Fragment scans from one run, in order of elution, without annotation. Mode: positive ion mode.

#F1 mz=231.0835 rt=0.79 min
low (<5%):
168.1011 154.9665
mid (5-25%):
215.0107 214.1449 199.0532 197.0190 194.1131 122.9672 113.0567 105.0373
top (>60%):
231.0816

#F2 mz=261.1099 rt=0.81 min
mid (5-25%):
244.1593 242.9946 239.0040 225.1035 224.1732 177.0370 175.0901 144.0996 118.9437
top (>60%):
261.1080

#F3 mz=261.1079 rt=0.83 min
mid (5-25%):
214.9811 195.0646 99.0428 84.0457
top (>60%):
261.1042

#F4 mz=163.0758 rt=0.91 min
low (<5%):
105.6155 105.0781
mid (5-25%):
105.1494
high (25-60%):
105.0216
top (>60%):
163.0730

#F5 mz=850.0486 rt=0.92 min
mid (5-25%):
850.0370 810.0348 809.0335 807.8448 675.9145 655.8242 556.1062 551.9885 481.0004 471.9405 359.9491 299.9082 173.9848
top (>60%):
808.0105

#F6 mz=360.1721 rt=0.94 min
low (<5%):
175.0731 163.2089
mid (5-25%):
316.2082 105.0287
high (25-60%):
164.0825
top (>60%):
163.0737

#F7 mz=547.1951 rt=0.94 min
mid (5-25%):
339.1163 339.0787 338.1078 338.0520 337.1447 337.0277 336.9832 315.1259 271.0364 235.0867 234.0870 233.0818 181.0180
top (>60%):
337.1008

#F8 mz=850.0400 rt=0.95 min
mid (5-25%):
809.9127 809.0015 807.8049 807.7773 675.9882 583.9691 563.9711 471.9597 460.1641 359.9418 338.1791 257.9288 227.9221
top (>60%):
807.9931

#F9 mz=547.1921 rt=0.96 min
low (<5%):
381.0398 351.9569 287.1117
mid (5-25%):
411.0936 398.0913 339.0392 338.7798 338.0689 337.0197 233.0777 229.9828
high (25-60%):
338.1039
top (>60%):
337.1030

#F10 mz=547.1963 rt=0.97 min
low (<5%):
233.0646
mid (5-25%):
339.1696 339.0504 338.1198 338.0933 337.0414 307.1260 251.1233 237.0452 233.0795 233.0405 229.9237 149.0629
top (>60%):
337.1064

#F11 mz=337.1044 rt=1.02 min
mid (5-25%):
335.2205 291.0129 261.0706 181.0802
top (>60%):
337.1002

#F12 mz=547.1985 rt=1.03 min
mid (5-25%):
507.0201 382.0859 381.0953 338.0490 337.9286 311.3078 307.1403 291.0675 283.0332 239.0078 234.0774 233.0761
high (25-60%):
338.1123
top (>60%):
337.1044

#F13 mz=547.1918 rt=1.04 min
low (<5%):
337.0380 256.1606
mid (5-25%):
532.1405 506.8661 429.0474 339.0939 261.1071 248.0502 234.0686 193.0326 119.1223
high (25-60%):
338.0990 233.0787
top (>60%):
337.1006

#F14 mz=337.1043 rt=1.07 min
high (25-60%):
335.0850
top (>60%):
178.0812

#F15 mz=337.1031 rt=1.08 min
low (<5%):
281.0939
top (>60%):
337.1027

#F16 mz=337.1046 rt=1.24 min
low (<5%):
335.2211 335.1951
mid (5-25%):
149.0499
top (>60%):
337.1005

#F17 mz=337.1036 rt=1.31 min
mid (5-25%):
335.1495
top (>60%):
337.1035

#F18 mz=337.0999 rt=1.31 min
top (>60%):
88.1644

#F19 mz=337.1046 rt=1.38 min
mid (5-25%):
270.0803
top (>60%):
337.1073

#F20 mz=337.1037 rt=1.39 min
top (>60%):
256.0757 218.0694

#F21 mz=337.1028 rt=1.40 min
low (<5%):
283.1481
mid (5-25%):
291.0689
top (>60%):
337.1002

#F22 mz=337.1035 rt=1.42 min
mid (5-25%):
336.9888
top (>60%):
337.1057

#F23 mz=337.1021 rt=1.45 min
top (>60%):
314.9847

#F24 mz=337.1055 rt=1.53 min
high (25-60%):
335.5008
top (>60%):
337.1037

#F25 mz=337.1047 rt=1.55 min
mid (5-25%):
337.0404
top (>60%):
337.1052

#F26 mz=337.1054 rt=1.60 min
mid (5-25%):
218.9686
top (>60%):
337.1040

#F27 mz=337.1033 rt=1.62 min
top (>60%):
335.1937

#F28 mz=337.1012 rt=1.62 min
mid (5-25%):
201.0734
top (>60%):
337.1019

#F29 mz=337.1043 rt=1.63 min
top (>60%):
181.0749

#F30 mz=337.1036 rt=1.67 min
mid (5-25%):
152.0689 109.1048
top (>60%):
337.1003

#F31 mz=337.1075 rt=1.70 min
mid (5-25%):
311.0064
top (>60%):
337.1089

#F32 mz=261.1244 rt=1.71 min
mid (5-25%):
121.0611
top (>60%):
261.1254

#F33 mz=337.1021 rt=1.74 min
mid (5-25%):
247.0897
top (>60%):
337.0976

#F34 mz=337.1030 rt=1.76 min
mid (5-25%):
320.0996 213.0803
top (>60%):
337.0981

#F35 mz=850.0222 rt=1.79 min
mid (5-25%):
808.9148 808.8496 807.8920 675.9178 637.3492 591.2010 563.9240 338.1590 320.9117 295.9267 249.0006 222.7997
high (25-60%):
809.0267
top (>60%):
807.9976

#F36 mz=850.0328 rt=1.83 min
mid (5-25%):
850.0444 810.0151 808.9819 695.9058 563.9349 543.9763 451.9640 431.9492 392.0407 341.9360 246.9266 245.9359
high (25-60%):
807.9667
top (>60%):
808.0123

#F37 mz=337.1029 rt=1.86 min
top (>60%):
313.0650

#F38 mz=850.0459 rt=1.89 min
mid (5-25%):
808.9485 675.8456 523.9673 504.8994 374.9807 227.9293 183.9532 175.9906
high (25-60%):
675.9387 429.9949 299.9025 179.0340
top (>60%):
809.0024 807.9930

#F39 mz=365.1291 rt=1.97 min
high (25-60%):
363.1233 339.2004 313.0854 303.1369
top (>60%):
171.0814

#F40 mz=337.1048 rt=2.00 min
mid (5-25%):
335.1758 335.0511 317.1202 295.2305 180.0708 150.0570
high (25-60%):
131.0494
top (>60%):
337.1003

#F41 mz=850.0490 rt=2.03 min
mid (5-25%):
810.0592 809.0286 675.9121 675.8447 563.9564 384.1464 329.9875 299.9314 279.1584 248.9099
high (25-60%):
850.0515 808.0297 675.9559
top (>60%):
807.9852

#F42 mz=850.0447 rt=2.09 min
mid (5-25%):
850.0392 808.9669 675.9544 639.2585 635.3193 500.0826 460.9604 436.9400 405.0906 371.0741 328.9589 317.9424 277.9204
top (>60%):
807.9908

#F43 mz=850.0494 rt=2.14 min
mid (5-25%):
808.9920 808.9414 675.9568 552.0167 512.1343 408.0266 345.0668 340.2696 328.9335 291.0894 248.9141
high (25-60%):
850.0524 807.9022
top (>60%):
808.0056

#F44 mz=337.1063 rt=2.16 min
high (25-60%):
335.1326
top (>60%):
319.2932 318.1977

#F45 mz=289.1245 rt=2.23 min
mid (5-25%):
272.1912 248.0426 242.1732 185.0822 130.0840
top (>60%):
289.1272

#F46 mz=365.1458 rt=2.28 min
mid (5-25%):
357.2200 357.1913 347.1536 333.1090 305.1666 305.1159 300.0305 278.0911 220.0526 176.9181 167.0799 165.0515
top (>60%):
363.1651

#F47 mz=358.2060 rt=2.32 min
mid (5-25%):
358.2064 342.1865 341.1248 313.1432 225.0717 219.1159 191.0828 163.0889 163.0692 151.0761 131.0768 105.0358 103.0411
top (>60%):
341.1805

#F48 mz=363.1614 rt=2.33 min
low (<5%):
356.9458
mid (5-25%):
361.2184 361.1891 344.2375 343.2035 306.1605 261.0371 237.0976 227.0441 203.0699 174.1194 164.0807 163.0759
top (>60%):
363.1584

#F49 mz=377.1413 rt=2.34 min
low (<5%):
319.0314 281.1555 270.1362 149.0630
mid (5-25%):
343.1497 335.7061 320.1425 319.1350 319.0705 261.1411 233.0682 99.0817
top (>60%):
377.1414

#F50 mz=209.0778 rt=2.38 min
top (>60%):
190.0865 169.1335 149.0563 105.0362

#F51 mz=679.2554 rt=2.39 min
mid (5-25%):
597.9652 488.1535 482.0435 417.1646 379.0712 366.8937 366.1502 285.0992 284.1313 249.0084 247.1221 163.0759
top (>60%):
365.1373 337.0997

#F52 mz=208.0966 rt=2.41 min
high (25-60%):
190.7901 190.1326 190.0598 91.0539
top (>60%):
208.0935 190.0855

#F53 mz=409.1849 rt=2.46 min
low (<5%):
407.0723 350.1500 347.2013 339.1824 256.1731 249.1026 232.0527
mid (5-25%):
392.1390 350.1808 349.1783 287.0706 271.1029 218.1283
top (>60%):
407.1912

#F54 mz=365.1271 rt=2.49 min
high (25-60%):
363.2364 291.0325 247.1268 242.9578 207.0721
top (>60%):
347.1629 345.0680 339.2213 319.1182 307.1860 286.1029 235.0964 167.0690 165.0596

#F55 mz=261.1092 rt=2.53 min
high (25-60%):
258.9082
top (>60%):
144.1024 98.0596

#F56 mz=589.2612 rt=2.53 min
high (25-60%):
361.2417 329.1998 303.0441 295.1782 279.1770 220.1649 179.0160 175.0528 166.1016 128.8854 118.0890
top (>60%):
525.2921 525.2586 121.1044

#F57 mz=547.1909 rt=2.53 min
mid (5-25%):
407.0392 365.1378 338.0881 327.1100 315.1217 232.1412 225.1140 217.1161 217.0991 210.1185 117.0149 85.0875
high (25-60%):
199.1036
top (>60%):
337.0988

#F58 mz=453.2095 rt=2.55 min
mid (5-25%):
437.2274 421.1544 349.1832 348.1563 348.1149 278.1780 227.0661 181.0478 160.0713 153.0545 117.0806 105.0321
top (>60%):
453.2063 451.2090

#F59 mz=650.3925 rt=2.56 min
mid (5-25%):
470.2881 469.1759 453.1576 426.2751 338.1069 301.0793 295.1865 249.1143 239.1900 238.1262 198.2269 133.0842
high (25-60%):
337.0985
top (>60%):
650.3967

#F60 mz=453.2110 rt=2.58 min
low (<5%):
375.2036 319.1356 299.0938 297.0249 292.0838 282.1096 267.1078 195.0667 155.0382 107.9440
mid (5-25%):
393.2062 218.0987
high (25-60%):
453.2073
top (>60%):
451.2141

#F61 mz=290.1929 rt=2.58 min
mid (5-25%):
272.1860 214.1534 212.1733 212.1535 208.1613 179.0013 174.0787 172.1353 170.0743 152.0213 100.0769 95.0527
high (25-60%):
230.1693
top (>60%):
290.1940

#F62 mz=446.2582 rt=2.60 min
mid (5-25%):
430.2063 429.1720 383.1454 268.1026 260.0133 235.1073
high (25-60%):
431.1320 430.2442 411.2039 175.0891 107.0800
top (>60%):
446.2609 429.2401 103.0402

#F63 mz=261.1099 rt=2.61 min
low (<5%):
242.1739
mid (5-25%):
198.1329 127.0180 123.0752 99.0823
high (25-60%):
230.9772
top (>60%):
261.1134

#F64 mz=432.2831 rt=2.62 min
mid (5-25%):
327.1010 309.1895 302.1544 265.1690 263.0877 261.0330 177.0827 118.0756 112.0736
high (25-60%):
416.2522 320.1183 177.1129 133.0822
top (>60%):
415.2510

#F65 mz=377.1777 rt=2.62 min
mid (5-25%):
375.2228 358.1264 349.1943 320.1135 315.1274 286.1389 257.0691 243.0247 213.0122 202.1543 197.0643 150.0544 149.0511
top (>60%):
377.1771

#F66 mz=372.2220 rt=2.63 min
mid (5-25%):
372.2182 370.1613 353.2084 341.1060 335.1593 269.1665 259.1965 147.0726 133.0851 89.0641
high (25-60%):
355.1908 327.2005 177.1103
top (>60%):
197.0792

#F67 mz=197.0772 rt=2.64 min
mid (5-25%):
123.0679
top (>60%):
197.0772

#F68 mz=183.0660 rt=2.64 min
mid (5-25%):
172.0674 165.0960 159.9736
high (25-60%):
177.9749 155.0307 123.0394 95.0543
top (>60%):
155.0758

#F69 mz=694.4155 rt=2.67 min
mid (5-25%):
638.1605 602.3430 482.8903 447.2119 332.0556 299.0973 294.1944 289.9342 257.1062 255.1043 190.0562 177.0926 133.0892
top (>60%):
694.4170

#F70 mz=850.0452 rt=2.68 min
mid (5-25%):
808.9703 694.0177 675.9056 605.2090 390.1604 267.1217 249.1132 231.1360 148.9930
high (25-60%):
850.0469 675.9673 543.9419
top (>60%):
808.0068 807.9766

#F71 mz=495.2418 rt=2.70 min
low (<5%):
480.2127 479.2558 474.2235 438.2032 334.1935 333.1842 242.1703 235.0682 232.0936 224.1184 179.1091
mid (5-25%):
438.2401 437.2262
top (>60%):
495.2387

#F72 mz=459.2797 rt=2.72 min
high (25-60%):
371.2089 342.1077 279.1463 249.0416 239.0648 225.1586 221.0690 178.1197 89.0586
top (>60%):
457.1964 309.1954 265.1623 177.0979 133.0878

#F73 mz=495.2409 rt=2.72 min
mid (5-25%):
437.2386 337.0730 302.0673 263.0942 249.1210 230.1299 215.0853 193.0629 185.0854 185.0590 181.0426 178.0843 138.0641
top (>60%):
495.2373

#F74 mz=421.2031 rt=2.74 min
low (<5%):
403.1829 375.2208 339.0614 336.1948 313.1774 204.0828 189.0732 179.0706 174.0688 105.0292 89.0613
mid (5-25%):
249.1034 167.0698
top (>60%):
421.2033

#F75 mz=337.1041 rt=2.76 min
low (<5%):
168.1140
mid (5-25%):
307.1391 303.0497 276.8715 267.0676 265.1227 261.1458 257.1712 207.1612 197.1101 186.0890
top (>60%):
337.0992

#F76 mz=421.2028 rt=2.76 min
mid (5-25%):
401.2127 336.0177 331.0249 269.1909 250.1082 235.0789 195.0955 193.0709 189.0939 183.0414 180.9931 163.0308 151.0468
top (>60%):
421.1976

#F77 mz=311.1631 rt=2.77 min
mid (5-25%):
288.0549 275.2001 237.0930 233.1381 203.7912 197.0695 181.0499 173.1196 151.0223 109.1060
high (25-60%):
293.1878 293.1317 251.1348
top (>60%):
311.1602

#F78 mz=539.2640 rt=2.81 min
low (<5%):
482.2000 456.5386 392.1069 387.1776 325.0879 303.3760 291.1259 245.0621 237.1225 236.9638 182.0500
mid (5-25%):
482.2697 481.2512
top (>60%):
539.2629

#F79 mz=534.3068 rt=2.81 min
high (25-60%):
518.2879 338.1247 221.1194
top (>60%):
518.2510 517.2828 337.0998 317.0889 295.1129 219.1294 194.0731 191.0961 181.0497 103.0406 85.0274

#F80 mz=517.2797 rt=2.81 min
high (25-60%):
517.2800 459.2735 415.2541 291.0802 273.1771 259.1142 249.1048 213.0911 177.1094 176.8197 133.0804 103.0455 89.0579
top (>60%):
503.3014

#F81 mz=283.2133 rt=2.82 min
low (<5%):
247.9094 224.1656 207.0628 195.1721 191.1903 191.1676 181.1603 133.0865 101.0608
mid (5-25%):
266.1436 265.2496 265.1421 112.0851
top (>60%):
283.2137

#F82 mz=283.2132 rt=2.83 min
low (<5%):
267.1540 266.2677 265.2413 223.1354 215.0580 213.1838 157.0999 139.1160 121.1070 99.0473 97.0896
mid (5-25%):
265.1534
high (25-60%):
112.0892
top (>60%):
283.2094

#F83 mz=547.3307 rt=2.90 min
mid (5-25%):
372.1144 357.1436 349.1235 342.0327 285.1195 233.0698 217.1274 184.9881 133.0571 131.0722
high (25-60%):
338.0993 177.1069 133.0899
top (>60%):
337.1016

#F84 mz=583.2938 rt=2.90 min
mid (5-25%):
525.2985 525.2552 503.2563 503.1945 381.1904 322.1324 310.0439 269.1577 268.1673 233.1257 83.0581
high (25-60%):
337.1060
top (>60%):
583.2931 267.1578

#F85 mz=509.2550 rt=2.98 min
low (<5%):
374.2038 344.1027 325.0898 309.1915 299.1056 269.1328 219.0999 182.0536 181.0110
mid (5-25%):
343.1049 268.1609 181.0499
high (25-60%):
509.2543
top (>60%):
267.1570

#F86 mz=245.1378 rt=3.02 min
low (<5%):
227.0787 211.1070 208.1755 201.0897 198.1688 160.9948 153.0889 130.0752 97.0659
mid (5-25%):
227.1215 189.1121 172.1207 97.0495
top (>60%):
245.1355

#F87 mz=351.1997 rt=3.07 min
mid (5-25%):
333.1297 315.1436 283.1756 283.1611 252.1005 222.1400 210.1053 144.0727 134.0848
high (25-60%):
221.1352 177.1046 166.0823
top (>60%):
133.0868 89.0569

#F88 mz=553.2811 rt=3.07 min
mid (5-25%):
551.3286 376.1908 351.1908 341.0822 315.0935 254.0465 233.0875 225.0628 211.1115 167.0813 167.0520
high (25-60%):
365.1350 365.1077
top (>60%):
553.2856

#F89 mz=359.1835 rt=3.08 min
mid (5-25%):
314.0938 313.1444 180.0815 173.1308 173.0911 164.9856 91.0517
high (25-60%):
351.1891 251.0767 233.0672 163.1040 133.0859
top (>60%):
359.1831 163.0765

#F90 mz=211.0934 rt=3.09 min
low (<5%):
195.1180 193.0781 184.1124 181.0875 179.0929 167.0692 150.0907 150.0667 149.0130 132.0546 127.9391 105.0324
mid (5-25%):
149.0605
top (>60%):
211.0935

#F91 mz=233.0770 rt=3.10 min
mid (5-25%):
215.1273 205.0801 184.1792 172.0825
top (>60%):
233.0806

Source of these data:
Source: Homo sapiens
Mass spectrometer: maXis
Treatment: decomposition of donor body outdoors
Clinical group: deceased
Method: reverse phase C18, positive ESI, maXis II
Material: skin swab
Extract: 80% methanol
Title: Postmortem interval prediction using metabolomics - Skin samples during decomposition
